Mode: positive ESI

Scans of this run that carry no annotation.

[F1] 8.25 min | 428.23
283.133 (57), 301.142 (65), 315.158 (58), 319.153 (47), 333.168 (62), 343.153 (46), 347.182 (48), 361.164 (80), 379.177 (100), 393.190 (62)

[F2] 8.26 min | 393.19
93.070 (38), 107.085 (38), 123.080 (35), 133.101 (49), 255.137 (39), 315.159 (41), 343.154 (35), 361.165 (46), 375.177 (35), 393.188 (100)

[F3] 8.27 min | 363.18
107.085 (28), 119.086 (24), 243.138 (34), 271.168 (25), 285.149 (34), 299.164 (32), 303.159 (28), 331.154 (26), 345.169 (40), 363.178 (100)

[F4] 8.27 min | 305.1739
157.101 (33), 159.117 (30), 171.116 (25), 185.132 (24), 245.116 (29), 245.153 (29), 259.169 (30), 286.699 (25), 287.164 (55), 305.174 (100)

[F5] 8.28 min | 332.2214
85.065 (100), 129.054 (3), 205.122 (3), 209.080 (3), 230.154 (18), 231.139 (2), 248.164 (67), 265.143 (2), 314.211 (6), 332.222 (89)

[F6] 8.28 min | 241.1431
107.085 (34), 121.101 (98), 125.096 (33), 135.117 (100), 163.112 (50), 177.127 (25), 181.122 (35), 205.122 (53), 223.132 (38), 241.142 (54)

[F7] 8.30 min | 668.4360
88.039 (22), 107.085 (8), 111.080 (6), 119.085 (5), 121.101 (9), 175.148 (5), 280.190 (6), 298.200 (10), 650.425 (13), 668.437 (100)

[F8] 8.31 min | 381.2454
81.070 (17), 93.070 (20), 95.086 (15), 105.070 (14), 107.085 (15), 121.101 (14), 133.101 (15), 159.117 (14), 177.127 (17), 381.246 (100)

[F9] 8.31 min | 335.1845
119.085 (35), 135.080 (34), 187.112 (38), 257.153 (41), 271.169 (37), 289.179 (32), 303.123 (34), 303.158 (56), 317.174 (62), 335.184 (100)

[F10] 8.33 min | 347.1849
95.085 (22), 119.085 (23), 133.101 (22), 269.153 (28), 283.169 (25), 287.164 (33), 301.179 (23), 315.159 (21), 329.174 (48), 347.185 (100)

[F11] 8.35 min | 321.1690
107.085 (41), 187.111 (36), 229.122 (36), 243.138 (44), 261.148 (35), 275.164 (39), 302.211 (58), 302.713 (69), 303.158 (57), 321.168 (100)

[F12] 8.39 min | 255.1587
95.085 (6), 109.101 (18), 135.080 (9), 137.096 (7), 139.075 (13), 149.132 (12), 151.148 (11), 167.143 (8), 195.138 (100), 255.159 (9)

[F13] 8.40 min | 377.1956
95.085 (25), 119.085 (26), 133.101 (25), 173.096 (26), 299.164 (39), 317.175 (26), 332.222 (39), 345.170 (28), 359.186 (42), 377.195 (100)

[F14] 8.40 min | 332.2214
85.065 (74), 129.055 (5), 162.127 (7), 230.154 (10), 248.164 (100), 265.143 (3), 283.153 (2), 314.211 (6), 332.222 (89)

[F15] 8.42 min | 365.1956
107.085 (76), 119.086 (74), 177.091 (68), 199.112 (72), 287.163 (95), 305.174 (67), 315.158 (80), 333.169 (73), 347.185 (98), 365.196 (100)

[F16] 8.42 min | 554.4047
95.085 (7), 156.102 (12), 238.180 (9), 312.216 (11), 444.347 (9), 462.357 (7), 500.373 (6), 518.383 (16), 536.394 (23), 554.405 (100)

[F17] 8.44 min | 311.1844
163.112 (10), 167.107 (9), 191.106 (12), 209.117 (100), 219.101 (9), 237.112 (66), 255.122 (14), 265.179 (43), 293.174 (34), 311.184 (17)

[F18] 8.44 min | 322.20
83.049 (7), 119.085 (10), 187.112 (7), 189.127 (5), 227.143 (7), 241.159 (8), 269.154 (6), 287.163 (100), 305.174 (28), 322.202 (15)

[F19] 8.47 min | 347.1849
107.085 (23), 119.085 (25), 171.116 (24), 269.153 (23), 287.164 (27), 301.179 (30), 311.164 (26), 315.159 (24), 329.174 (54), 347.185 (100)

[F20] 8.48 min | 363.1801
95.086 (30), 119.085 (29), 157.101 (29), 159.117 (29), 243.138 (32), 285.148 (35), 303.159 (30), 331.153 (43), 345.169 (41), 363.178 (100)

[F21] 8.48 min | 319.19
145.101 (40), 213.127 (35), 241.121 (32), 259.133 (35), 259.169 (32), 273.184 (35), 283.169 (34), 287.164 (38), 301.179 (69), 319.190 (100)

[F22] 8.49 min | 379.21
107.085 (99), 147.080 (81), 157.101 (91), 199.112 (100), 241.122 (88), 255.138 (87), 301.179 (84), 319.155 (88), 347.146 (95), 361.201 (87)

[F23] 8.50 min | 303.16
157.101 (12), 171.117 (12), 183.117 (12), 197.132 (12), 225.128 (12), 243.136 (15), 257.153 (17), 285.148 (24), 285.184 (19), 303.158 (100)

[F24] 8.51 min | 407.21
93.070 (32), 95.049 (34), 105.070 (33), 107.086 (40), 109.065 (39), 133.101 (32), 145.101 (38), 187.112 (30), 389.195 (31), 407.214 (100)

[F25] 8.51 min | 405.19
93.070 (19), 95.085 (24), 107.085 (20), 109.064 (20), 121.101 (19), 133.101 (20), 157.101 (21), 373.163 (18), 387.174 (19), 405.187 (100)

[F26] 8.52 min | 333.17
107.085 (24), 145.101 (23), 171.117 (29), 210.084 (46), 227.142 (23), 273.148 (34), 301.143 (25), 315.158 (36), 315.195 (37), 333.168 (100)

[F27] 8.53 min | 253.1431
119.085 (11), 133.101 (13), 135.117 (46), 149.096 (13), 161.096 (12), 175.112 (18), 181.086 (16), 193.123 (15), 221.117 (46), 253.143 (100)

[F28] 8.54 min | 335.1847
107.085 (38), 145.101 (35), 157.101 (35), 215.107 (35), 229.122 (34), 257.153 (40), 285.148 (40), 303.158 (44), 317.175 (67), 335.184 (100)

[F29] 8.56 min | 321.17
107.085 (51), 145.101 (38), 201.127 (37), 243.138 (46), 261.147 (44), 289.142 (50), 302.211 (63), 302.712 (68), 303.159 (56), 321.168 (100)

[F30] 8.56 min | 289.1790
109.065 (11), 113.060 (12), 145.101 (8), 151.075 (100), 187.112 (11), 215.106 (9), 229.122 (12), 271.133 (8), 271.169 (22), 289.180 (38)

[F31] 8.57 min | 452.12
138.128 (100), 288.232 (7), 290.247 (26), 324.208 (3), 357.170 (4), 403.171 (4), 416.144 (4), 417.180 (4), 435.202 (4), 452.121 (84)

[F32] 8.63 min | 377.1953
105.070 (26), 107.086 (32), 119.085 (33), 285.148 (25), 299.164 (44), 313.180 (27), 327.159 (34), 345.170 (30), 359.186 (31), 377.195 (100)

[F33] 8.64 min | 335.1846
97.028 (34), 119.085 (26), 215.142 (28), 233.117 (58), 257.153 (29), 299.200 (29), 303.158 (42), 317.174 (43), 317.211 (35), 335.184 (100)

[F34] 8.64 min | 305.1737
107.085 (24), 113.060 (27), 157.101 (26), 159.117 (25), 161.096 (24), 199.112 (22), 245.116 (27), 259.168 (30), 287.164 (56), 305.174 (100)

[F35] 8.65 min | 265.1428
123.080 (70), 137.060 (73), 138.104 (39), 159.117 (38), 187.112 (38), 191.106 (34), 205.122 (68), 219.138 (35), 233.117 (62), 265.143 (100)

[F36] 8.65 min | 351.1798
95.085 (63), 155.107 (78), 213.127 (60), 235.132 (86), 259.132 (65), 273.148 (71), 301.143 (62), 319.153 (63), 333.170 (63), 351.179 (100)

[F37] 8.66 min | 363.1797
107.085 (35), 133.101 (27), 243.137 (29), 271.132 (29), 285.148 (34), 303.158 (28), 331.152 (31), 345.168 (37), 345.206 (30), 363.178 (100)

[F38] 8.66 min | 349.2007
107.085 (48), 119.085 (44), 157.101 (52), 159.117 (47), 215.126 (55), 229.122 (48), 271.167 (44), 275.147 (83), 331.190 (89), 349.200 (100)

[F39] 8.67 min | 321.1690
119.085 (37), 145.101 (38), 243.137 (42), 247.075 (39), 261.148 (40), 289.143 (35), 302.712 (49), 303.158 (49), 303.195 (38), 321.168 (100)

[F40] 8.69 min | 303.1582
201.091 (18), 202.099 (14), 203.106 (23), 227.106 (17), 243.138 (20), 245.117 (59), 261.148 (20), 285.148 (14), 294.195 (13), 303.158 (100)

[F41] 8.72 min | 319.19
109.101 (36), 145.101 (29), 171.117 (29), 241.122 (28), 241.158 (27), 273.184 (34), 283.169 (26), 287.164 (38), 301.179 (56), 319.190 (100)

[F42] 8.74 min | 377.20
95.086 (56), 107.085 (70), 119.085 (57), 133.101 (62), 271.168 (56), 299.163 (100), 317.174 (72), 327.158 (58), 345.169 (78), 359.185 (90)

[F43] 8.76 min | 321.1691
107.085 (36), 145.101 (38), 173.096 (38), 201.127 (37), 229.122 (40), 261.148 (45), 289.143 (57), 302.713 (40), 303.158 (43), 321.168 (100)

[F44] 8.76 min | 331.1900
105.070 (16), 107.086 (19), 135.080 (18), 157.101 (16), 171.117 (16), 211.112 (17), 271.169 (21), 285.185 (27), 313.180 (40), 331.190 (100)

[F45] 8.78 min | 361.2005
107.085 (28), 119.085 (28), 133.101 (23), 145.101 (24), 171.117 (24), 283.168 (33), 301.179 (23), 329.174 (25), 343.190 (41), 361.200 (100)

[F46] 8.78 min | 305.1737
109.065 (23), 145.101 (25), 157.101 (22), 159.117 (29), 185.132 (23), 245.116 (24), 245.153 (37), 259.169 (26), 287.164 (53), 305.173 (100)

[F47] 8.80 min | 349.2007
95.085 (33), 193.086 (33), 203.106 (39), 211.148 (33), 219.101 (39), 257.153 (75), 271.169 (34), 285.184 (49), 331.190 (54), 349.200 (100)

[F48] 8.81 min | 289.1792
119.085 (19), 145.101 (21), 151.075 (27), 173.096 (22), 183.116 (19), 187.111 (22), 229.122 (28), 243.174 (33), 271.169 (56), 289.179 (100)

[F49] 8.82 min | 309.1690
107.085 (65), 175.112 (74), 189.091 (78), 194.089 (70), 217.122 (81), 231.138 (66), 249.148 (95), 277.143 (97), 292.162 (100), 309.169 (87)

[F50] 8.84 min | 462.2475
81.070 (37), 93.070 (34), 105.070 (33), 121.101 (28), 147.117 (34), 161.096 (28), 173.132 (28), 300.160 (36), 318.170 (34), 444.239 (100)

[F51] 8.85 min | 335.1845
119.085 (34), 145.101 (32), 159.117 (33), 173.096 (34), 243.137 (33), 257.153 (39), 271.169 (32), 303.158 (54), 317.174 (55), 335.184 (100)

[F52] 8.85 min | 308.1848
99.080 (33), 120.081 (15), 151.075 (12), 161.060 (26), 185.060 (10), 193.086 (100), 201.127 (11), 273.148 (16), 291.159 (97), 308.187 (11)

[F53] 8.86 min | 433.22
93.070 (85), 95.085 (84), 107.085 (100), 109.065 (82), 109.101 (64), 133.101 (83), 135.080 (64), 145.101 (65), 157.101 (71), 161.096 (64)

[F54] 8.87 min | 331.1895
109.101 (30), 111.117 (22), 133.101 (15), 145.101 (15), 159.080 (22), 185.096 (18), 271.168 (18), 285.184 (17), 313.179 (37), 331.189 (100)

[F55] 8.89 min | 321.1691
133.101 (37), 145.101 (39), 159.117 (40), 187.112 (40), 229.122 (41), 243.138 (48), 261.148 (48), 289.143 (46), 303.158 (47), 321.169 (100)

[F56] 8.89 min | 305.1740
109.065 (21), 157.101 (22), 163.075 (25), 171.116 (21), 227.143 (21), 245.117 (23), 245.154 (31), 259.169 (27), 287.164 (43), 305.174 (100)

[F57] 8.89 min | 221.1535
119.085 (30), 121.101 (30), 135.117 (22), 147.117 (22), 161.096 (21), 161.132 (40), 163.111 (20), 179.106 (30), 189.127 (51), 221.153 (100)

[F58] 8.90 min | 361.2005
119.085 (27), 135.080 (23), 145.101 (30), 269.152 (25), 283.169 (27), 301.142 (23), 311.164 (22), 329.174 (29), 343.190 (39), 361.200 (100)

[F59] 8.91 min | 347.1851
171.117 (25), 199.112 (24), 269.153 (29), 283.168 (24), 287.127 (24), 287.164 (32), 301.179 (27), 315.158 (24), 329.174 (43), 347.184 (100)

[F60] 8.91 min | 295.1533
175.111 (21), 189.127 (30), 193.122 (19), 203.106 (19), 217.122 (40), 235.133 (72), 249.148 (100), 263.127 (73), 277.143 (20), 295.153 (42)

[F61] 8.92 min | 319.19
107.085 (32), 119.085 (32), 157.101 (36), 171.117 (35), 227.107 (34), 259.131 (37), 273.184 (32), 287.164 (41), 301.179 (48), 319.190 (100)

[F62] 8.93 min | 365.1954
81.070 (66), 107.085 (78), 109.065 (67), 133.101 (90), 161.096 (69), 287.163 (79), 315.158 (73), 333.169 (80), 347.185 (75), 365.195 (100)

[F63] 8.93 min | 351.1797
123.080 (56), 133.101 (59), 171.116 (59), 197.096 (56), 231.138 (62), 235.132 (62), 273.148 (68), 319.153 (58), 333.205 (63), 351.179 (100)

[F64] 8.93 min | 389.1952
95.049 (16), 95.085 (20), 107.085 (16), 109.101 (16), 119.085 (16), 133.101 (16), 157.101 (17), 161.096 (17), 357.169 (21), 389.193 (100)

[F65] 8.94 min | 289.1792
149.060 (32), 151.075 (22), 187.111 (18), 189.127 (15), 191.106 (16), 215.107 (17), 229.122 (25), 229.157 (17), 271.169 (56), 289.179 (100)

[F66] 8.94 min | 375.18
81.070 (24), 95.086 (20), 109.065 (20), 119.085 (21), 145.101 (23), 157.101 (20), 161.096 (20), 297.147 (21), 343.153 (22), 375.178 (100)

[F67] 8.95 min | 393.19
95.085 (33), 107.086 (32), 119.085 (29), 133.101 (29), 135.081 (29), 145.101 (35), 283.133 (28), 315.158 (30), 361.164 (38), 393.188 (100)

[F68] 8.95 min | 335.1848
107.085 (50), 133.101 (38), 145.101 (38), 159.117 (39), 173.096 (37), 215.106 (37), 275.164 (49), 303.159 (50), 317.174 (66), 335.184 (100)

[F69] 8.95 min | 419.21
81.070 (27), 93.070 (25), 95.086 (25), 105.070 (28), 107.085 (31), 119.086 (31), 121.101 (23), 133.101 (32), 145.101 (28), 419.207 (100)

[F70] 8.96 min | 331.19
105.070 (22), 119.085 (22), 133.101 (20), 211.112 (15), 225.127 (16), 229.122 (16), 271.167 (19), 285.185 (29), 313.179 (41), 331.189 (100)

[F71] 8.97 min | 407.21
93.070 (39), 95.085 (47), 107.085 (47), 121.101 (37), 133.101 (39), 145.101 (45), 157.101 (39), 159.117 (37), 329.174 (36), 407.211 (100)

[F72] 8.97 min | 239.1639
85.065 (34), 109.065 (22), 119.086 (10), 137.096 (39), 151.075 (16), 165.091 (11), 179.107 (28), 193.122 (42), 221.153 (41), 239.164 (100)

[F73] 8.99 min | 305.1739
107.085 (21), 145.101 (18), 157.101 (20), 159.117 (21), 171.116 (20), 227.143 (21), 245.153 (29), 259.169 (32), 287.163 (43), 305.174 (100)

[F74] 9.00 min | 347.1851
107.086 (33), 157.101 (31), 171.117 (29), 269.153 (33), 287.164 (36), 301.179 (31), 311.164 (33), 315.158 (38), 329.174 (57), 347.184 (100)

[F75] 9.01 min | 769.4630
248.199 (1), 655.411 (1), 673.421 (4), 691.431 (10), 709.442 (28), 751.453 (2), 769.463 (100)

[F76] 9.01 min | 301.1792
107.085 (17), 121.101 (15), 135.080 (13), 149.096 (12), 167.106 (15), 177.091 (18), 237.163 (14), 255.174 (10), 283.169 (49), 301.179 (100)

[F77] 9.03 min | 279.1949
97.065 (13), 111.044 (8), 111.080 (11), 153.127 (10), 167.070 (24), 205.122 (6), 219.138 (7), 223.133 (100), 247.132 (7), 279.195 (26)

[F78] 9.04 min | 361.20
81.070 (23), 107.085 (23), 109.065 (22), 119.085 (22), 133.101 (23), 157.101 (22), 283.169 (23), 301.179 (24), 343.190 (39), 361.200 (100)

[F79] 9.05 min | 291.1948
133.101 (11), 171.117 (10), 175.112 (17), 203.143 (11), 229.158 (13), 231.139 (12), 231.174 (29), 255.174 (16), 273.184 (100), 291.195 (45)

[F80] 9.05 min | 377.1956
107.085 (35), 119.086 (44), 145.101 (40), 159.116 (39), 171.116 (40), 299.164 (49), 327.158 (36), 345.169 (58), 359.184 (51), 377.194 (100)

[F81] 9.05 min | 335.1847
95.085 (41), 155.106 (36), 159.117 (38), 215.107 (38), 257.153 (62), 275.164 (38), 285.148 (46), 303.158 (45), 317.174 (55), 335.184 (100)

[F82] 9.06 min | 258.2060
81.070 (9), 83.086 (8), 95.085 (9), 107.086 (9), 163.148 (20), 173.133 (8), 180.174 (21), 181.158 (10), 223.169 (8), 226.180 (100)

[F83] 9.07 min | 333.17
95.049 (31), 107.085 (31), 119.086 (32), 185.132 (27), 213.127 (27), 255.138 (31), 273.148 (31), 315.158 (29), 315.195 (53), 333.167 (100)

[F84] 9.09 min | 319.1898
107.085 (32), 119.085 (31), 157.101 (30), 159.117 (32), 171.117 (32), 259.132 (30), 259.169 (31), 273.184 (31), 301.179 (59), 319.189 (100)

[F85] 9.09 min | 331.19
107.085 (21), 171.117 (23), 211.112 (17), 253.159 (19), 271.169 (35), 285.184 (29), 295.169 (16), 299.164 (18), 313.179 (46), 331.189 (100)

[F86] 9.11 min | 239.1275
105.070 (4), 115.039 (9), 119.085 (7), 137.096 (6), 147.080 (6), 165.091 (100), 179.106 (8), 207.101 (17), 207.137 (4), 239.126 (14)

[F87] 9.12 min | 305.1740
107.085 (28), 125.096 (28), 153.091 (33), 163.075 (63), 185.096 (20), 195.101 (47), 213.091 (20), 245.153 (25), 287.164 (65), 305.174 (100)

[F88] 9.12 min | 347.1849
107.085 (25), 145.101 (24), 157.101 (24), 269.153 (27), 283.169 (29), 287.163 (33), 311.162 (27), 315.158 (28), 329.174 (40), 347.184 (100)

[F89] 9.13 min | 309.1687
109.101 (33), 189.091 (27), 189.127 (31), 203.107 (29), 217.122 (39), 231.137 (41), 249.148 (42), 277.143 (47), 291.158 (64), 309.169 (100)

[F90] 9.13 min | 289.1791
109.065 (22), 151.075 (29), 159.117 (22), 161.096 (25), 171.117 (21), 215.107 (23), 229.122 (28), 229.158 (22), 271.169 (57), 289.179 (100)

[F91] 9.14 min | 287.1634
83.049 (33), 121.101 (11), 137.096 (13), 149.060 (62), 177.091 (11), 203.106 (17), 227.143 (13), 245.154 (18), 269.153 (20), 287.164 (100)

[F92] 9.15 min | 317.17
119.085 (17), 159.117 (15), 171.117 (15), 183.117 (15), 243.137 (15), 257.154 (22), 271.169 (23), 299.164 (27), 299.200 (17), 317.174 (100)

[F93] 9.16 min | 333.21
107.085 (35), 145.101 (36), 157.101 (35), 159.117 (40), 213.127 (37), 255.138 (38), 301.142 (51), 315.158 (43), 315.195 (63), 333.206 (100)

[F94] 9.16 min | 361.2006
95.086 (22), 119.085 (25), 157.101 (21), 227.107 (25), 241.123 (22), 283.169 (23), 301.143 (29), 329.175 (29), 343.190 (30), 361.200 (100)

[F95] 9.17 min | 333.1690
107.085 (7), 109.101 (7), 119.085 (7), 135.080 (7), 145.101 (7), 159.116 (8), 273.148 (7), 301.142 (10), 315.195 (13), 333.167 (100)

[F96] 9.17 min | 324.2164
95.085 (5), 97.065 (11), 109.065 (6), 113.096 (21), 151.075 (8), 155.106 (100), 205.122 (5), 231.138 (8), 249.148 (8), 307.190 (4)

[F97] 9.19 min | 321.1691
109.065 (29), 109.101 (100), 135.080 (34), 151.075 (27), 165.091 (40), 229.122 (21), 261.148 (21), 289.143 (22), 303.195 (24), 321.168 (84)

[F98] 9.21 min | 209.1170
83.049 (13), 84.960 (15), 111.044 (26), 125.060 (14), 149.096 (17), 153.055 (29), 163.111 (18), 181.122 (27), 191.106 (26), 209.117 (100)

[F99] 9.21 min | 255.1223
109.101 (3), 111.044 (9), 125.060 (3), 153.054 (15), 163.112 (3), 181.049 (4), 181.122 (7), 191.106 (8), 209.117 (100), 237.112 (30)

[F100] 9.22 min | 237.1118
111.044 (20), 153.054 (22), 163.111 (13), 177.127 (18), 181.122 (13), 191.106 (18), 195.101 (17), 205.122 (22), 209.117 (100), 237.110 (13)
